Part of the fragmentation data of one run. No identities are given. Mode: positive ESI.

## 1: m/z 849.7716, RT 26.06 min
549.443 14
550.495 14
551.469 37
552.436 32
575.414 86
576.435 100
577.467 16
578.441 17
831.593 5
832.482 11

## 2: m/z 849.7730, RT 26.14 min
549.423 8
550.416 14
551.544 30
552.470 31
575.408 56
576.415 100
577.439 12
578.440 16
814.519 3
832.568 11

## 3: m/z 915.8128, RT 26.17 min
575.461 22
602.589 58
603.534 73
616.398 41
617.541 21
631.603 100
633.603 35
659.576 45
897.936 70
898.758 33

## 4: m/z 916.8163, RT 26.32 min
575.658 13
601.394 80
603.373 70
615.598 13
617.466 100
619.551 61
631.596 13
643.731 12
659.566 14
899.652 86

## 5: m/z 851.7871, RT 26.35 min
549.549 2
551.450 37
552.424 12
553.445 3
576.517 9
577.463 100
578.459 31
579.491 3
833.631 6
834.659 2

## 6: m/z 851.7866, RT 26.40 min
551.464 36
552.426 10
553.438 4
575.472 2
576.544 10
577.450 100
578.445 21
579.459 3
833.585 5

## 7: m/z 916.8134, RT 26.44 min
575.349 7
601.504 77
603.335 61
615.415 7
616.574 9
617.457 100
618.535 9
619.627 41
629.585 9
899.699 59

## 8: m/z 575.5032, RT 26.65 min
149.028 19
163.019 19
174.998 19
239.036 28
245.150 31
263.162 73
265.134 18
313.232 40
319.198 100
501.510 27

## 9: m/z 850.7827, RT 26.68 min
550.444 3
551.454 39
552.489 7
553.459 5
575.475 7
576.464 22
577.439 100
578.435 3
579.480 3
833.551 8

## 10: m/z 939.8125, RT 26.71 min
575.457 30
577.529 28
601.473 100
603.547 9
656.643 11
659.372 9
685.637 27
895.683 73
923.697 30
924.793 45

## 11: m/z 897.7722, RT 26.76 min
576.472 18
599.362 11
599.950 8
600.678 24
602.543 10
613.934 11
754.616 8
782.424 8
796.914 10
880.668 100

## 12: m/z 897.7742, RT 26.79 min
552.484 12
575.362 17
578.554 15
598.247 25
599.583 16
600.472 36
626.494 17
862.917 44
880.183 73
880.875 100

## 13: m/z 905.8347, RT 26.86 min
577.420 24
603.474 56
604.509 41
605.518 100
606.489 37
607.465 12
623.433 20
631.534 28
887.557 31
888.545 13

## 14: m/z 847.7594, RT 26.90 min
548.453 19
549.493 25
550.421 63
573.416 70
574.389 100
575.450 48
576.432 76
602.559 27
812.558 18
830.511 96

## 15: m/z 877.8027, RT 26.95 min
575.464 10
576.516 12
577.440 100
578.449 25
579.452 12
602.499 13
603.468 71
604.495 13
859.647 26
860.611 7

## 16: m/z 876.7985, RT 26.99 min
575.503 37
576.479 65
577.481 80
578.479 47
601.510 46
602.478 100
603.479 37
840.647 10
858.591 74
859.584 23

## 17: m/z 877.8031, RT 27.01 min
575.476 9
576.462 10
577.424 100
578.485 27
579.468 13
602.503 12
603.443 66
604.478 15
859.565 25
860.521 10

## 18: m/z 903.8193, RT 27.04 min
601.469 21
602.474 24
603.461 100
604.491 66
605.495 16
606.519 8
623.530 8
629.511 8
885.563 27
886.615 24

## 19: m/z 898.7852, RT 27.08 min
339.304 3
577.489 6
599.455 31
600.488 3
601.455 50
603.230 3
603.764 2
863.694 7
880.601 8
881.625 100

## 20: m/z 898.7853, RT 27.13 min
577.427 5
599.400 42
600.451 5
601.451 46
603.374 8
625.301 2
863.629 7
880.637 7
881.609 100

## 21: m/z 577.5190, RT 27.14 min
134.955 14
148.984 11
239.067 28
247.141 27
265.182 100
313.200 22
319.213 11
320.208 17
321.236 14
503.461 17

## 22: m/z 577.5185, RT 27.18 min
134.962 14
149.019 15
239.075 32
247.147 26
265.172 100
313.193 25
319.213 12
320.212 12
321.217 18
503.477 12

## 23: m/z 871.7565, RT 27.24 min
573.490 13
574.377 19
575.431 9
576.654 9
597.460 12
598.288 15
599.578 10
600.409 28
836.489 15
854.588 100

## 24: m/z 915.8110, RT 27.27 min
575.492 46
600.544 13
601.559 17
602.590 40
615.636 23
616.468 32
617.526 27
618.518 30
898.056 15
898.700 100

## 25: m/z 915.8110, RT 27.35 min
551.444 23
575.448 72
601.588 42
602.592 47
603.685 16
615.571 29
616.573 54
618.598 45
869.627 19
898.592 100

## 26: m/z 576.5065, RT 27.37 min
175.012 21
239.070 24
245.152 28
263.134 67
264.167 23
265.146 21
313.186 31
319.196 100
320.208 36
501.429 20

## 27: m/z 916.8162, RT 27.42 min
575.601 11
576.484 16
601.607 72
603.574 57
615.707 14
617.621 96
618.409 9
619.670 27
870.791 17
899.502 100

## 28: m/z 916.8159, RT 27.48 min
573.486 13
576.544 36
601.516 68
603.637 55
617.457 84
618.316 15
619.529 54
648.108 10
870.712 20
899.682 100

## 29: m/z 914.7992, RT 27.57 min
587.630 7
599.548 15
601.565 45
603.560 7
615.538 45
617.588 33
630.603 3
632.631 4
879.673 8
897.626 100

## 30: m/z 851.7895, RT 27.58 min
550.511 3
551.461 34
552.412 12
553.467 4
575.494 4
576.479 13
577.443 100
578.447 26
579.420 3
833.494 7

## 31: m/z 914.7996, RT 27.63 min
575.726 6
599.566 11
601.452 70
615.452 87
617.491 67
629.585 15
868.643 12
879.763 17
897.479 100
898.013 31

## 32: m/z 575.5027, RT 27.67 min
149.068 21
163.016 23
175.059 19
239.106 20
245.154 36
263.120 70
265.124 18
313.223 38
319.194 100
501.412 29

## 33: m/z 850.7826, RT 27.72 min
549.479 5
550.489 7
551.477 42
552.460 19
575.454 22
576.471 58
577.452 100
578.435 10
832.627 5
833.542 7

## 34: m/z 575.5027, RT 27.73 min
149.010 18
163.011 22
175.102 14
239.038 21
245.129 30
263.135 74
265.169 18
313.208 44
319.173 100
501.401 23

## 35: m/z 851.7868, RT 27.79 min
550.436 3
551.421 33
552.421 19
553.476 4
576.445 10
577.452 100
578.461 41
597.479 3
833.497 6
834.467 3

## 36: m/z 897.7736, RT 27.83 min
530.867 18
567.449 25
598.178 30
599.314 44
600.656 41
617.736 18
767.765 26
769.644 15
862.595 94
880.367 100

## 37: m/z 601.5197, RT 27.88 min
149.117 17
163.005 19
174.989 20
245.145 28
263.143 60
265.198 68
319.204 100
337.220 20
339.221 37
527.394 33

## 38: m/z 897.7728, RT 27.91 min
552.680 9
576.524 11
598.397 13
599.653 6
600.568 11
602.380 14
623.679 20
726.439 6
792.837 8
880.623 100

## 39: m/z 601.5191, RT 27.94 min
148.996 24
163.040 21
245.134 25
247.172 22
263.138 64
265.154 74
319.195 100
337.216 26
339.223 41
527.406 41

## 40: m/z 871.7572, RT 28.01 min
573.417 29
574.467 25
575.384 15
576.463 12
597.500 14
599.430 20
600.501 27
836.413 11
853.653 46
854.580 100

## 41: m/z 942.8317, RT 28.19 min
575.763 16
576.460 61
578.730 28
602.689 52
614.775 17
621.560 27
661.137 18
896.096 35
896.804 100
925.660 61

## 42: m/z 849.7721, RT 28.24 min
549.438 10
550.455 15
551.462 24
552.439 30
575.460 57
576.433 100
577.435 11
578.435 16
604.504 3
832.624 10

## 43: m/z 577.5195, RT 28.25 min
134.966 10
149.013 14
239.058 27
247.158 28
265.154 100
313.224 24
319.232 8
320.207 17
321.222 16
503.387 13

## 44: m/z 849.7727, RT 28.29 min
313.134 4
549.459 9
550.418 12
551.469 29
552.424 29
575.429 64
576.419 100
577.460 9
578.410 18
832.455 10

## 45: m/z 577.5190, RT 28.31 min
149.001 13
163.128 12
239.033 30
247.169 28
265.151 100
313.237 25
319.191 15
320.252 16
321.238 16
503.401 14

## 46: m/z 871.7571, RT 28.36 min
573.533 11
574.359 35
575.517 11
576.552 17
598.531 11
599.469 14
600.328 11
836.339 13
853.867 11
854.611 100

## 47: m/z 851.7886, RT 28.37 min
551.473 36
552.446 20
553.449 6
575.474 4
576.493 12
577.468 100
578.463 51
597.391 4
833.546 7
834.500 4

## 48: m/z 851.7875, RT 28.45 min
551.469 36
552.476 9
553.427 5
575.535 5
576.513 14
577.433 100
578.475 16
579.473 3
595.382 3
833.538 7

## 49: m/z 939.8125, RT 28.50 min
575.446 100
599.231 11
599.773 17
601.560 46
633.442 18
657.679 13
659.460 25
683.407 20
893.530 66
922.604 35

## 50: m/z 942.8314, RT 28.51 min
575.555 22
576.396 22
578.450 30
599.656 26
601.783 22
602.574 43
606.821 16
659.407 19
896.564 100
925.763 85

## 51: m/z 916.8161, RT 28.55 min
571.492 10
576.523 24
601.502 71
603.447 34
616.471 15
617.411 100
619.573 26
870.666 14
881.760 10
899.576 83

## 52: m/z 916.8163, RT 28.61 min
575.599 22
576.535 54
601.528 100
603.478 47
617.556 65
619.486 33
629.524 14
870.634 16
888.492 12
899.461 59

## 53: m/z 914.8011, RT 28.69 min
599.524 19
600.868 7
601.497 56
615.556 55
617.543 42
619.494 5
868.568 5
879.761 7
896.856 4
897.637 100

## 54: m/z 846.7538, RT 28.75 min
547.349 35
549.521 62
551.569 9
573.536 91
575.451 100
601.198 9
601.865 26
811.621 21
829.485 77
830.065 17

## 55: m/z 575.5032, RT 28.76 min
148.961 18
163.010 16
175.048 19
237.138 18
239.018 21
245.140 30
263.151 71
313.191 41
319.176 100
501.436 22

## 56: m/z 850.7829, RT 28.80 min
550.502 3
551.430 36
552.445 5
553.405 5
575.497 5
576.489 19
577.427 100
578.479 3
579.493 2
833.478 8

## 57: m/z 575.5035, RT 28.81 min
148.974 18
163.016 19
237.220 17
239.012 24
245.140 24
263.148 60
265.145 17
313.224 42
319.200 100
501.418 21

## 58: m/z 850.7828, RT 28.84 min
549.440 4
550.477 6
551.427 35
552.445 11
553.459 6
575.514 15
576.453 40
577.437 100
578.506 7
833.512 6

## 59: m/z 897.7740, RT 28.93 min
295.343 12
307.354 14
575.231 34
575.919 42
600.566 10
619.639 9
624.608 9
626.805 17
880.329 100
880.850 54

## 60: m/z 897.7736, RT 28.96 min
329.339 74
549.820 21
576.195 31
576.791 19
600.528 63
639.344 18
641.742 47
879.369 27
880.403 100
880.995 47

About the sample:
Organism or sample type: Mus musculus
Instrument: LTQ-FT Thermo Scientific
Study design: Lipid droplets were isolated from hepatocytes of mice that were fed normal chow, fasted, or fed a high-fat diet. Lipidomic profiles of triacylglycerols and phospholipids were compared to see how nutritional stress changes the lipid droplet lipidome.
Treatment: fasted, normal chow diet
Genotype: wild type
Method: phospholipid positive mode LC-MS, FT-ICR
Material: hepatocyte lipid droplets
Project: MetaboLights MTBLS26 - GNPS Lipidomic analysis of lipid droplets from murine hepatocytes reveals distinct signatures for nutritional stress.
Accession: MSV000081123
